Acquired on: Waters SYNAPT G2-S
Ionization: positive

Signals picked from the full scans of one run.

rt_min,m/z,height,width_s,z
11.94,156.081,2.3e2,131,-
11.94,135.091,2.0e2,45,-
11.94,299.149,1.9e2,49,-
11.94,258.135,1.8e2,34,-
11.99,669.464,5.3e2,13,-
11.99,125.108,4.6e2,41,-
11.99,251.125,4.1e2,84,-
11.99,231.126,2.7e2,34,-
11.99,206.190,2.7e2,25,-
11.99,373.220,2.6e2,49,-
11.99,307.185,2.4e2,33,-
11.99,140.069,2.4e2,88,-
11.99,550.630,2.0e2,139,-
11.99,180.068,1.9e2,34,-
11.99,253.144,1.9e2,42,-
11.99,302.079,1.6e2,33,-
11.99,252.196,1.3e2,25,-
12.05,192.114,2.4e2,30,-
12.05,152.107,2.0e2,53,-
12.05,773.622,1.9e2,53,-
12.05,120.081,1.9e2,92,-
12.05,132.081,1.8e2,37,-
12.05,457.350,1.8e2,57,-
12.05,137.116,1.2e2,18,-
12.11,201.106,2.8e2,29,-
12.11,190.098,2.8e2,206,-
12.11,551.504,2.4e2,100,-
12.11,226.161,2.3e2,29,-
12.11,316.180,2.0e2,73,-
12.11,194.129,2.0e2,37,-
12.11,161.107,2.0e2,49,-
12.11,192.174,1.9e2,29,-
12.11,249.183,1.6e2,92,-
12.11,214.252,1.6e2,84,-
12.11,249.146,1.5e2,45,-
12.18,354.284,5.6e2,96,-
12.18,245.097,5.1e2,26,-
12.18,355.151,2.8e2,16,-
12.18,180.111,2.5e2,23,-
12.18,167.092,2.1e2,123,-
